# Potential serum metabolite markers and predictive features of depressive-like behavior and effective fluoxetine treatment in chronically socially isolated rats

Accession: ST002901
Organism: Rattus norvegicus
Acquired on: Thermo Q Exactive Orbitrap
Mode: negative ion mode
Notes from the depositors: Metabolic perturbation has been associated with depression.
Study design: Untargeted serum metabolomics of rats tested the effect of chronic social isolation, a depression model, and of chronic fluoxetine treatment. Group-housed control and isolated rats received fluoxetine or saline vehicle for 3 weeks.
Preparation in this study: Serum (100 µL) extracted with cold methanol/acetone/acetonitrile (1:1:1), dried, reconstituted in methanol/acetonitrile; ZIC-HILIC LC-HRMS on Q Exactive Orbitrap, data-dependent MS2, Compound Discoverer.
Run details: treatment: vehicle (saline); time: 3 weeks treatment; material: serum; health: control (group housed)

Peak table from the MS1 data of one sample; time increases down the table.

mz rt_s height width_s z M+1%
120.9025 1763 4.6e4 85 - -
159.8461 1773 8.1e3 199 - -
66.0097 1777 8.5e4 27 - -
138.0320 1777 3.4e4 98 - -
87.0094 1780 4.4e5 31 - -
75.0090 1780 1.5e5 41 - -
89.0473 1780 3.2e4 51 - -
89.0349 1787 1.5e4 17 - -
115.9220 1790 7.1e4 28 - -
89.0351 1790 1.7e4 65 - -
89.0159 1790 1.7e4 69 - -
89.0473 1794 2.1e4 31 - -
61.9896 1794 1.5e4 55 - -
152.8847 1794 1.2e4 178 - -
162.8432 1794 9.9e3 70 - -
132.8691 1797 1.1e5 24 - -
94.9258 1797 1.1e5 89 - -
66.0097 1797 8.0e4 31 - -
138.0320 1801 3.7e4 27 - -
137.0257 1801 2.0e4 55 - -
201.0233 1801 8.7e3 55 - -
90.0284 1804 3.1e5 21 - -
128.9345 1807 1.5e5 24 - -
86.0002 1811 2.7e5 56 - -
116.9085 1811 1.7e5 42 1 2
71.0139 1811 3.6e4 28 - -
89.0027 1811 2.2e4 35 - -
89.0482 1814 1.5e4 24 - -
90.0284 1818 3.4e5 35 - -
75.0090 1821 9.9e4 17 - -
89.0226 1821 9.1e4 105 - -
150.8877 1825 1.1e4 226 - -
118.9054 1828 1.7e5 14 - -
91.0043 1832 3.9e5 39 - -
92.9287 1832 1.8e5 185 - -
66.0097 1832 9.1e4 50 - -
137.0258 1832 1.5e4 43 - -
92.0352 1846 2.0e5 43 - -
116.9085 1846 1.6e5 36 - -
83.0255 1846 1.0e5 35 - -
75.0090 1846 1.0e5 36 - -
138.0321 1846 3.7e4 46 - -
94.9259 1853 1.1e5 56 - -
91.0043 1864 3.1e5 32 - -
86.0002 1864 2.5e5 29 - -
118.9054 1864 1.6e5 57 - -
94.9259 1864 1.1e5 78 - -
120.9025 1864 5.2e4 109 - -
87.0094 1882 2.9e5 36 - -
116.9085 1882 1.7e5 21 - -
83.0255 1882 8.9e4 21 - -
125.9301 1882 2.7e4 176 - -
86.0002 1885 2.7e5 67 - -
134.8961 1885 1.1e5 21 - -
66.0097 1885 9.1e4 71 - -
89.0342 1889 1.1e4 54 - -
115.9221 1896 1.1e5 113 - -
132.8691 1900 1.3e5 39 - -
83.0255 1900 8.7e4 46 - -
144.9246 1900 5.3e4 158 - -
116.9085 1903 1.7e5 25 1 1
118.9054 1914 1.6e5 28 - -
75.0090 1914 8.7e4 14 - -
87.0094 1921 2.8e5 35 - -
96.0099 1921 5.6e4 103 - -
138.0321 1921 3.7e4 71 - -
71.0139 1921 2.9e4 18 - -
137.0258 1921 1.5e4 50 - -
89.0340 1921 1.1e4 49 - -
132.8691 1924 1.7e5 28 - -
75.0090 1924 8.8e4 39 - -
144.9246 1924 6.2e4 18 - -
73.9707 1924 4.2e4 67 - -
91.0043 1928 3.2e5 21 - -
96.0099 1935 5.4e4 18 - -
138.0320 1935 3.0e4 25 - -
116.9085 1938 1.6e5 49 - -
115.9222 1938 1.0e5 21 - -
91.0043 1942 3.3e5 18 - -
125.9301 1945 2.2e4 14 - -
137.0258 1956 1.4e4 32 - -
89.0469 1963 1.4e4 39 - -
134.8961 1967 9.3e4 21 - -
83.0255 1970 8.8e4 32 - -
138.0320 1970 3.1e4 25 - -
